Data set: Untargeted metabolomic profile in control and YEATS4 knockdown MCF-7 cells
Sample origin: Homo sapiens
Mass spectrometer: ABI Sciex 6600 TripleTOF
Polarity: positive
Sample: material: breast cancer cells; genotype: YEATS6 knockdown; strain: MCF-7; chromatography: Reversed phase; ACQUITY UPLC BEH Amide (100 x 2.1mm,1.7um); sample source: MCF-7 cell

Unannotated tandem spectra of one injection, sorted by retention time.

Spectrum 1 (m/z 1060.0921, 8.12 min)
{"mz": [102.0578,184.0722,194.0854,241.1153,300.1366,319.1994,357.1469,560.3221,651.1574,738.0799,746.4114,758.0016,808.4569,830.4139,858.6177,864.0291,888.3729,902.9295,953.0186,955.4237,957.5447,961.5367,962.4695,989.1432,994.5341,996.9954,1010.1245,1011.7063,1022.8315,1028.9714,1029.8733,1050.6558,1050.7742,1051.6672,1051.9635,1060.1019],
 "intensity": [67,33,33,33,33,33,33,33,33,33,33,33,67,33,33,33,33,33,67,33,67,33,33,33,33,33,33,33,33,33,33,67,67,67,67,100]}

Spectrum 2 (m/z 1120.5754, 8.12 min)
{"mz": [319.2044,320.2171,349.2445,353.2005,428.3570,709.3552,713.8615,1041.3470,1043.7838,1043.9200,1044.4786,1049.3624,1050.5966,1050.9246,1051.4166,1051.8541,1052.0000,1052.1140,1054.0431,1054.2941,1054.3944,1055.4032,1055.8142,1056.4764,1058.4324,1058.7159,1058.8440,1059.9601,1060.1614,1060.3490,1060.4863,1061.1775,1089.3805,1101.6653,1110.5740,1120.5769],
 "intensity": [50,25,50,50,25,50,50,25,50,25,25,25,25,25,50,25,25,25,25,25,25,25,25,25,50,50,25,75,100,50,50,50,50,50,50,100]}

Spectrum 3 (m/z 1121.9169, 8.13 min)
{"mz": [197.8034,229.0879,244.1055,319.2069,345.0967,357.1628,357.3222,358.1568,795.4350,808.4169,955.5192,994.9463,1026.3674,1048.1746,1054.2256,1054.3944,1056.1567,1057.4496,1059.8228,1060.1569,1060.3719,1060.9669,1061.1547,1062.3131,1083.9092,1084.5339,1085.1681,1085.5477,1086.1221,1095.3864,1101.2736,1112.3591,1118.7711,1119.3823,1119.6597,1120.2100],
 "intensity": [100,50,50,100,50,50,50,50,100,100,100,100,100,50,50,50,50,50,50,50,50,50,50,100,50,50,50,50,50,100,100,100,100,100,100,100]}

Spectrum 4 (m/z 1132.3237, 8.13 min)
{"mz": [175.1285,184.0760,244.2944,261.7213,274.1427,319.2195,385.2805,416.4915,420.2082,484.2965,501.9094,553.5496,558.1685,983.8022,1004.8964,1005.2795,1006.5009,1008.0664,1024.1849,1038.1522,1057.6508,1103.0045,1103.7467,1120.4358,1120.6475,1120.7792,1121.0427,1121.8474,1121.9698,1122.1017,1122.5442,1122.7797,1125.8333,1129.8970,1130.2655,1132.3075],
 "intensity": [50,75,25,25,50,50,25,25,25,75,50,50,50,50,25,25,25,25,50,50,50,50,50,75,75,50,50,100,75,50,50,50,50,50,50,75]}

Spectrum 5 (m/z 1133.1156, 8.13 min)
{"mz": [184.0722,273.8054,274.1497,300.1293,323.1612,461.6924,584.8258,598.5200,600.3126,607.1983,625.6876,803.8243,821.9149,873.4568,880.6238,944.1799,961.5062,1034.7950,1034.9714,1035.1025,1035.9392,1036.5635,1040.6125,1043.6385,1053.7054,1054.3899,1059.4111,1060.5596,1081.1256,1125.5173,1128.7919,1129.5286,1129.9253,1131.1067,1131.2532,1131.3950],
 "intensity": [75,25,100,25,25,50,25,25,25,25,25,25,25,50,50,50,50,25,25,25,25,25,25,25,50,25,25,25,50,50,50,75,50,50,50,50]}

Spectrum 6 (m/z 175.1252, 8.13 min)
{"mz": [60.0568,70.0669,71.0514,72.0834,116.0760,130.1047],
 "intensity": [8,100,2,2,3,3]}

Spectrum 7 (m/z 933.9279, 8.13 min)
{"mz": [60.0579,70.0657,71.0502,72.0810,86.0978,104.0552,114.0529,116.0745,130.1031,244.0967,246.1121,357.1601,358.1409,458.2052,470.2291,686.3051,709.3777,765.4060,780.4052,808.4489,878.2524],
 "intensity": [9,100,2,9,6,2,2,5,4,2,2,2,2,2,4,2,2,2,2,2,2]}

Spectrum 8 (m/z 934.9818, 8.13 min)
{"mz": [56.0526,70.0692,72.0881,84.0420,86.0965,102.0593,114.0664,120.0815,136.0805,173.0610,218.1603,244.0967,276.1638,319.2144,355.6902,357.1522,387.1641,401.1196,425.2301,450.2500,470.2535,478.2690,478.7578,530.2219,557.2756,572.2814,581.2864,688.8441,692.6744,709.3702,710.3662,757.3478,808.4489,842.3510,843.9424,920.4844],
 "intensity": [40,60,40,60,100,60,40,80,40,40,40,60,40,40,40,40,20,20,40,40,60,40,40,40,40,40,80,40,20,60,40,40,40,20,20,40]}

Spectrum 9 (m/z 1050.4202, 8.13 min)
{"mz": [72.0822,86.1004,120.0831,129.1111,141.8974,218.1624,244.0967,319.2119,357.1442,436.1965,450.2470,470.2474,571.2968,581.2999,583.3245,682.3456,709.3590,710.3625,746.3807,752.4131,808.4449,831.3943,884.3144,905.8076,935.3438,956.5143,965.5240,969.1257,973.4267,992.3325,1006.3582,1009.1823,1019.8583,1020.1949,1044.5649,1047.9243],
 "intensity": [50,50,50,50,50,75,50,100,50,25,50,50,50,50,50,50,50,50,50,50,50,50,50,50,50,50,50,50,50,50,50,50,50,50,50,50]}

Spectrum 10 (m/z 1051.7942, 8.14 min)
{"mz": [72.0834,86.0991,171.1215,184.0779,229.0879,244.1033,246.1187,319.2144,450.2589,470.2443,471.2414,709.3515,808.4370,992.2529,994.3346,994.7335,994.9152,998.1494,1003.2175,1003.4980,1004.1481,1005.8723,1009.0126,1009.8565,1012.5513,1019.5441,1022.3687,1022.5574,1022.8720,1048.0927,1048.3474,1048.4749,1049.4216,1049.5491,1049.7220,1051.7903],
 "intensity": [60,60,40,40,40,60,40,100,60,100,60,80,60,40,60,40,60,60,40,40,40,40,40,40,80,40,40,40,40,60,60,60,60,60,60,100]}

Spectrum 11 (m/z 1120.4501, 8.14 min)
{"mz": [72.0822,86.0991,184.0760,319.2245,357.1548,455.0070,470.2352,471.2414,709.3627,969.1257,972.5193,972.7253,998.1183,1006.3626,1016.7325,1019.8852,1020.0468,1022.5529,1025.8271,1044.5514,1050.6193,1051.6719,1053.3816,1053.5458,1058.0255,1058.6244,1062.5742,1089.4454,1090.7539,1100.1685,1110.8878,1112.6779,1116.9244,1118.0284,1118.2728,1120.4592],
 "intensity": [22,22,14,22,14,14,14,14,14,14,14,14,14,14,14,14,14,14,14,14,22,14,14,14,14,14,14,14,14,14,14,14,14,14,14,100]}

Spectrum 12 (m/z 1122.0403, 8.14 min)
{"mz": [72.0822,102.0564,218.9457,229.0921,244.1011,297.2511,319.2019,357.1575,582.3135,827.3955,967.2759,994.3346,994.7246,997.9274,1005.8500,1024.1399,1038.7410,1080.3402,1082.5679,1084.5941,1086.5713,1101.7587,1103.3779,1103.7887,1115.7787,1117.1453,1117.3237,1118.4796,1118.8087,1119.0579,1119.2742,1119.5797,1119.8478,1120.0265,1120.1676,1120.3323],
 "intensity": [50,75,50,50,50,50,75,50,50,50,25,50,50,50,50,50,50,50,50,50,50,50,50,50,50,50,50,75,50,50,50,75,75,50,50,100]}

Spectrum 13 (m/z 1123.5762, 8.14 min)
{"mz": [72.0858,86.0991,251.0199,286.9782,319.2069,357.1761,358.1541,360.1490,470.2504,593.2882,614.1859,747.6713,763.4166,767.3240,966.1573,967.5294,994.3302,994.9241,1007.8478,1010.1647,1011.6661,1012.3546,1016.2441,1051.0977,1106.1853,1110.1853,1120.1912,1120.3229,1120.5863,1120.7933,1121.1274,1121.5369,1121.6874,1121.8474,1122.0499,1123.5757],
 "intensity": [20,20,20,20,20,10,10,10,20,20,20,20,20,20,10,10,20,20,10,10,10,10,10,20,20,20,20,20,20,29,20,29,20,29,20,100]}

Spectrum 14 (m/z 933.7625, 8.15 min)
{"mz": [72.0809,84.0445,86.0977,104.0565,114.0588,120.0798,136.0771,159.0840,186.0967,187.0815,218.1600,228.1420,229.0833,242.1614,244.1008,319.2115,357.1490,358.1909,359.2024,450.2584,470.2437,473.1923,536.2216,571.2927,581.2991,582.2924,586.3146,602.2831,603.2733,709.3618,710.3802,745.8768,780.9265,785.3706,795.4102,808.4438],
 "intensity": [71,22,100,22,22,30,22,15,15,15,22,15,15,22,37,30,37,15,15,22,45,15,15,15,30,15,15,15,15,30,15,15,15,15,22,22]}

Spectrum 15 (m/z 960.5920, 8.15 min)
{"mz": [72.0845,274.3006,292.1097,308.1012,474.2476,475.2152,482.7939,507.8422,521.0834,526.3160,527.6871,532.0317,540.6306,543.0906,547.4355,549.3872,550.3330,553.2678,561.2366,566.6398,568.3439,569.7821,573.5892,574.0033,581.7939,586.8796,637.1284,650.6044,652.2580,663.3633,689.8801,702.4578,704.9668,934.4960,957.6478,960.5901],
 "intensity": [2,2,2,2,1,1,1,1,1,1,1,1,1,1,1,1,1,1,1,1,1,2,1,1,1,1,1,1,1,1,2,2,2,2,2,100]}

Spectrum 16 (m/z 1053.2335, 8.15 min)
{"mz": [70.0644,72.0821,86.0964,120.0829,242.1571,244.1030,357.1623,396.1973,399.6933,470.2407,553.2579,635.1718,709.5340,746.1417,773.7442,808.4438,809.4471,850.4412,928.8679,948.6708,960.5988,960.6990,972.5049,980.2600,1006.0403,1011.5932,1018.8608,1022.1292,1025.8528,1039.3422,1045.5494,1048.9741,1049.3019,1049.5432,1049.7252,1051.7251],
 "intensity": [40,60,40,40,40,80,80,20,20,40,40,40,40,40,40,40,40,40,40,20,100,40,60,40,40,40,40,40,40,40,40,40,60,40,40,40]}

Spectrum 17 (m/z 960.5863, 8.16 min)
{"mz": [184.0796,204.0944,573.2291,747.3629,754.4528,761.6498,764.1652,764.9385,782.9857,783.5128,784.3824,793.1684,793.8256,816.9053,818.9993,828.0777,832.3174,836.1411,838.1376,847.8735,854.5692,862.1783,864.9949,869.0669,876.7109,877.1854,897.0132,911.7419,924.6922,930.5134,934.4960,940.2272,940.8781,946.5207,957.6044,960.5901],
 "intensity": [2,2,1,1,1,1,1,1,1,1,1,1,1,1,1,1,1,1,1,1,1,1,1,1,1,1,1,1,1,1,1,1,1,1,1,100]}

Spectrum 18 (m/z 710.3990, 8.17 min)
{"mz": [56.0515,60.0469,70.0668,84.0858,86.1003,101.0734,102.0620,106.0530,129.1063,141.0732,147.0782,187.0778,217.0863,243.1270,258.1187,274.1170,292.1219,355.1787,363.1019,369.2118,370.1602,635.5583,635.7497,639.3621,655.7806,655.9678,656.1730,656.3782,658.3853,661.5660,661.7829,661.9781,707.5331,707.6715,707.8210,710.3958],
 "intensity": [10,16,29,13,10,10,16,77,40,10,6,10,13,6,6,10,10,13,6,6,6,10,10,10,10,24,100,52,10,10,10,16,10,13,13,25]}

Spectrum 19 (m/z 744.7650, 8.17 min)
{"mz": [70.0633,84.0845,86.0990,120.0845,129.1079,133.0336,136.0657,137.0725,168.1525,206.0608,226.1321,245.0834,320.1012,360.1728,403.7074,489.2729,490.0067,508.0200,509.0246,510.2556,524.1005,548.9496,604.0403,605.0424,615.7818,622.0787,623.0710,628.8798,652.5779,656.3854,656.5906,661.5696,668.6045,701.7285,709.4110,744.7609],
 "intensity": [3,1,1,1,1,1,3,1,1,1,1,1,1,1,1,1,1,4,3,1,1,1,8,7,1,1,3,1,1,1,1,1,1,1,2,100]}

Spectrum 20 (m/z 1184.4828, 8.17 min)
{"mz": [184.0740,197.2187,268.8652,270.1526,294.6808,310.2365,325.1219,363.4395,400.6776,412.0262,415.3162,487.1892,605.0528,611.3051,613.2281,614.1229,649.2434,681.2773,728.4172,740.1694,744.7494,745.1061,778.4901,779.6590,811.3000,832.0667,832.8005,838.3823,843.3215,970.8540,973.3735,1005.4082,1074.6010,1078.3866,1166.9720,1167.4282],
 "intensity": [40,40,21,21,21,40,60,40,21,21,21,79,21,21,21,21,100,40,40,40,79,40,21,21,100,21,21,21,40,40,60,60,40,40,40,40]}

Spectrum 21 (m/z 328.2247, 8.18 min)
{"mz": [55.9495,57.0714,60.0469,70.0657,72.0798,84.0458,88.0438,98.9862,102.0578,112.0952,120.0876,138.0631,140.1100,142.1050,143.0632,145.0485,149.0997,151.0175,152.0728,158.0948,161.0774,163.1028,164.0429,169.1362,175.1229,180.0747,208.1480,209.1082,212.1369,236.1308,237.1382,254.1422,257.1780,268.1444,286.1715,310.2068],
 "intensity": [22,55,22,100,22,22,22,44,22,22,22,33,11,11,11,11,22,11,22,11,11,11,22,22,44,22,22,22,22,22,22,33,22,22,22,22]}

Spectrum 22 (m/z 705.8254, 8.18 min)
{"mz": [69.0740,70.0657,84.0471,86.0990,102.0578,104.0566,106.0516,114.0574,120.0845,129.1079,185.1318,187.0759,244.1383,339.1879,379.1751,500.2449,569.2794,570.2925,592.3229,592.6787,645.3853,660.3557,675.7350,675.8958,676.0748,691.2471,697.5724,698.0736,700.3293,701.3339,702.0747,703.2519,703.5389,703.6731,703.8334,705.8221],
 "intensity": [5,8,5,54,13,7,5,21,5,21,5,11,7,7,5,5,16,5,5,5,5,7,5,5,7,5,5,5,8,7,5,5,22,5,5,100]}

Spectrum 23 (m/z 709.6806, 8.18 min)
{"mz": [60.0458,70.0657,84.0445,86.0977,101.0734,102.0578,106.0545,129.1063,187.0720,217.0946,635.1545,635.3422,635.5513,635.7462,638.5522,638.7546,638.9571,652.3698,655.5720,655.7734,655.9750,656.1766,656.3710,657.7651,657.9670,658.1617,661.1793,661.3708,661.5768,661.7684,694.9655,707.1071,707.2454,707.3948,707.5369,707.6752],
 "intensity": [25,6,10,8,6,14,100,17,8,11,16,21,18,5,8,15,8,11,51,86,65,26,7,11,15,10,24,37,28,8,11,8,30,48,38,12]}

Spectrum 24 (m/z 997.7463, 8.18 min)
{"mz": [60.0480,106.0530,466.4332,554.2968,638.7546,638.9500,652.3661,655.5827,655.7662,655.9750,656.1766,657.7723,657.9670,707.1146,789.0935,789.2870,792.8643,798.9304,805.9529,807.6215,810.4557,810.6237,810.7798,810.9559,819.2051,821.9708,822.4383,826.2191,826.4817,830.9441,831.4343,831.9694,852.4595,869.6932,994.8482,997.7404],
 "intensity": [1,2,1,1,1,2,1,2,3,3,1,1,1,2,1,1,1,1,1,1,3,4,7,1,1,1,1,1,1,3,3,1,1,1,2,100]}

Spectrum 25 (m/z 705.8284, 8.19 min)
{"mz": [61.0091,69.0728,70.0680,84.0819,86.0990,102.0578,104.0551,106.0559,114.0589,129.1063,185.1414,187.0816,226.1237,244.1361,304.7753,339.1698,379.1751,500.2575,500.7480,569.2795,570.2725,592.3469,607.9359,644.2862,657.0554,658.3024,673.3844,675.7277,675.8958,676.2320,691.1068,700.3331,703.4011,703.5389,703.6881,705.8334],
 "intensity": [6,6,6,8,66,9,8,6,8,17,6,8,9,11,6,6,8,6,8,12,6,6,6,6,6,6,6,6,9,8,6,6,8,14,9,100]}

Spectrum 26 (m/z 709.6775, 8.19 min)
{"mz": [60.0458,70.0668,84.0458,86.0990,101.0734,102.0564,106.0530,129.1047,187.0778,217.0925,635.1475,635.3494,635.5478,638.5558,638.7511,638.9536,655.5756,655.7735,655.9714,656.1766,657.7688,657.9706,658.1617,658.3636,661.1757,661.3709,661.5733,661.7758,694.9655,704.9562,707.0997,707.2454,707.3912,707.5369,707.6790,709.6768],
 "intensity": [21,9,10,9,6,15,100,13,6,12,9,19,14,9,10,8,44,83,54,22,11,18,12,7,25,35,27,12,6,7,9,31,35,33,9,7]}

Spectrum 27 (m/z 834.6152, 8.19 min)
{"mz": [60.0448,106.0516,129.1063,217.0884,357.0776,441.9860,534.4272,619.3337,635.5513,655.5828,655.7663,655.9750,656.1874,657.9634,658.1617,661.1830,661.3745,694.9581,707.2641,707.3986,707.5369,709.8191,748.3974,773.9247,804.6130,807.4419,810.2717,810.4557,810.6158,810.7919,822.4263,826.4575,830.9401,831.4506,831.6208,834.6185],
 "intensity": [3,4,3,2,3,2,2,2,3,4,7,5,2,3,2,4,4,2,2,3,3,2,3,3,4,3,3,5,22,5,5,3,5,4,3,100]}

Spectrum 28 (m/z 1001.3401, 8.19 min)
{"mz": [131.0763,138.0598,204.0945,245.1407,259.2376,307.9707,343.3574,391.2423,391.9988,394.7667,400.8999,432.2574,435.0524,443.4171,626.3167,673.5886,805.8014,811.1240,831.6046,833.7986,834.1152,834.2979,834.4399,834.6104,834.7891,834.9556,835.1302,835.2764,838.9848,840.9195,842.5586,843.7991,962.1422,962.3558,993.5543,1001.3439],
 "intensity": [3,3,3,4,1,3,3,1,1,1,1,1,1,1,1,3,1,1,3,1,1,3,14,21,15,6,4,4,1,1,1,1,3,3,3,100]}

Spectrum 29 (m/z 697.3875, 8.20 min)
{"mz": [45.9816,70.0692,97.0577,102.0621,129.1063,150.1139,187.0893,194.9359,205.0936,241.2309,339.1516,339.9881,365.2018,395.2136,424.1930,454.3055,463.9447,487.1024,492.8824,531.3711,532.2948,533.3036,560.6545,585.2504,586.2913,600.3158,606.3326,613.1064,618.1451,638.3853,648.3664,652.7863,655.7771,657.9706,660.2546,697.3795],
 "intensity": [33,33,33,67,33,33,33,33,33,33,33,33,33,67,33,33,33,33,33,33,67,33,33,33,33,33,33,33,33,67,33,33,33,33,33,100]}

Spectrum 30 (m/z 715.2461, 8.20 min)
{"mz": [70.0680,102.0564,106.0530,258.1210,335.9268,346.1913,412.4571,470.1679,544.0118,566.9380,578.2507,614.2274,631.7484,635.5407,638.7404,642.6962,642.9456,643.3306,645.1105,645.3533,646.3640,651.9606,652.7791,655.5756,655.7735,655.9714,656.1838,656.3746,657.7256,658.0608,658.1689,661.1721,661.3672,661.5914,661.7758,715.2437],
 "intensity": [100,75,50,25,25,25,25,25,25,25,25,25,25,25,25,25,25,25,25,25,25,25,25,75,75,75,25,25,25,25,25,25,75,50,25,100]}

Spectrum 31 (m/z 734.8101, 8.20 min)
{"mz": [84.0420,86.0990,106.0516,169.1271,177.8356,184.0778,199.0486,217.0780,240.1233,245.1429,375.1113,408.1500,457.2639,457.8832,470.9880,514.2858,528.5725,554.2836,575.4828,611.6110,622.3767,625.2479,627.3160,635.5513,655.5756,655.7771,657.7760,661.5733,661.7830,694.8210,707.2454,709.8154,715.2399,715.3903,715.5293,715.6684],
 "intensity": [32,48,100,16,16,32,16,16,16,16,32,16,32,16,16,16,16,16,16,16,16,16,16,32,80,32,32,48,48,32,32,32,64,64,32,48]}

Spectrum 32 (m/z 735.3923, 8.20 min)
{"mz": [70.0692,106.0545,211.1290,213.0837,217.0842,240.1168,258.1255,285.1692,287.3520,300.2630,303.9736,498.2604,514.3145,543.2843,554.2935,560.2786,564.0973,565.1458,638.5629,655.7771,655.9714,656.1766,657.9670,661.1685,661.3745,661.5914,661.9999,667.5511,671.3619,694.9544,707.5332,709.8191,710.2498,715.3790,715.5256,715.6684],
 "intensity": [40,100,20,20,40,20,20,20,20,20,20,20,20,20,20,20,20,20,40,40,80,60,40,40,40,40,20,20,20,40,40,40,40,40,60,40]}

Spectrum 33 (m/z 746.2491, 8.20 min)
{"mz": [106.0603,217.0925,226.1279,233.1278,263.8285,282.9805,362.2295,475.2248,510.0302,526.9550,554.9886,601.8422,606.0661,610.1278,619.3232,621.3358,629.4297,635.9553,643.3056,649.6124,652.1760,655.5720,655.7735,656.3818,656.5835,657.9742,658.1689,682.2131,682.8446,684.3622,688.5635,691.0919,691.7682,692.9664,694.9544,710.1112],
 "intensity": [100,50,50,50,50,50,50,50,100,100,50,50,100,50,50,50,50,50,50,50,50,50,100,50,50,50,50,100,50,50,50,50,50,50,50,100]}

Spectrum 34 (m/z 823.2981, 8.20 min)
{"mz": [173.9550,179.2327,180.9905,232.0861,297.0038,334.8355,338.8593,344.1391,424.2075,453.1411,476.7793,520.0001,521.0966,613.8966,631.9568,633.0348,655.7519,656.3818,661.3347,682.3967,684.6306,691.3912,707.4061,709.8191,731.1090,735.6876,746.1039,746.3957,790.9581,791.2071,805.9570,810.7758,810.9479,811.1160,820.9478,823.2930],
 "intensity": [3,7,3,3,3,3,3,3,3,3,3,3,3,3,3,3,3,3,3,3,3,3,10,7,3,3,3,3,7,7,7,7,7,10,10,100]}

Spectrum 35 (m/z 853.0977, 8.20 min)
{"mz": [70.0657,72.0809,84.0858,86.1017,136.0805,159.0771,174.0588,177.1148,223.1180,287.1519,317.1912,354.1624,360.2289,367.1516,381.1069,394.9510,402.8889,487.5708,620.0543,623.2676,636.2247,661.8444,685.9440,696.7524,705.9006,710.6693,726.4235,737.2818,745.7546,820.9680,823.2971,823.4584,823.6398,823.7972,823.9625,825.7304],
 "intensity": [5,5,5,8,5,5,5,3,5,3,3,3,3,3,3,3,3,3,3,3,3,3,5,3,5,3,3,3,3,5,19,100,50,68,29,5]}

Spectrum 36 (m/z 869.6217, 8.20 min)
{"mz": [166.0886,184.0797,186.0758,204.0865,313.7440,327.2057,330.1460,357.1360,426.6714,436.3490,467.6907,470.4696,616.0748,619.2707,663.7476,680.9620,699.3516,701.4009,706.2553,714.4283,753.9054,759.7124,760.4525,771.9399,791.1873,818.0994,823.6398,823.7972,827.7913,827.9611,828.1350,828.3090,828.4586,836.9507,865.1279,865.4710],
 "intensity": [20,40,40,40,20,20,40,20,20,20,20,20,20,20,20,20,20,20,20,20,20,20,20,20,20,20,40,60,40,60,100,60,80,40,80,60]}

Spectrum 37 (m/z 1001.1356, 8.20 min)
{"mz": [195.1499,212.1124,217.1443,219.8552,222.1073,245.1517,304.8931,458.7346,463.7358,469.0746,470.1923,517.9478,521.2635,648.0337,678.7889,805.4982,827.7751,827.9813,828.1270,828.3251,828.4626,831.3858,834.7769,837.0442,853.4569,865.2974,865.4752,865.6364,868.3882,869.2333,869.6270,869.7886,873.0162,874.5118,899.1197,1001.1216],
 "intensity": [4,4,4,4,4,8,4,4,8,4,4,4,4,4,4,4,4,4,13,4,4,4,8,4,4,8,8,8,4,4,4,4,4,4,4,100]}

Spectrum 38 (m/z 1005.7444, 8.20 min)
{"mz": [86.0977,217.1401,245.1473,287.1566,288.1649,289.1582,290.8407,371.2128,381.2139,384.0620,386.1386,434.8736,436.7630,466.9251,561.4801,576.8693,585.3354,598.7707,623.2500,673.4427,682.1838,702.7936,705.3928,732.3521,919.6400,979.0995,979.8385,1000.7480,1000.9481,1001.1527,1001.3395,1001.5262,1001.7575,1001.9488,1002.3314,1005.7336],
 "intensity": [100,16,8,8,8,8,8,8,8,8,8,8,8,8,8,8,8,8,8,16,8,8,8,8,16,16,16,16,32,90,86,32,16,16,16,40]}

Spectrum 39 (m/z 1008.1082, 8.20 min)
{"mz": [163.0634,217.1484,230.1248,277.3187,287.1543,288.1506,289.1080,299.9490,305.9001,325.1295,487.1830,552.7032,559.7797,583.2598,590.1394,630.5197,644.3682,646.6821,649.2470,667.2679,811.3121,829.2921,909.9443,973.3693,979.2095,979.4602,979.6494,982.0217,988.3649,988.5417,989.7173,990.0181,1003.7424,1005.5286,1005.7470,1006.1838],
 "intensity": [14,7,7,7,14,7,7,7,7,100,74,7,7,7,7,7,7,7,53,14,29,14,7,14,14,14,22,14,14,14,14,14,14,14,29,14]}

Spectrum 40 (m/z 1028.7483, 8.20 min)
{"mz": [172.0990,176.2144,186.0911,217.1463,222.1053,230.8972,241.0083,259.2149,308.0645,339.1387,341.0255,347.1857,463.5301,487.2016,504.1092,697.5725,897.0602,915.4341,930.9729,938.5739,974.6982,978.9105,979.2843,981.9116,986.6293,989.7527,989.8898,992.3852,993.3506,993.5543,993.7404,993.9619,1001.9399,1005.7336,1005.9342,1009.5479],
 "intensity": [8,8,8,16,8,8,8,8,8,8,8,8,8,8,8,8,8,8,8,8,8,8,8,8,8,8,16,8,24,100,56,24,16,16,16,16]}
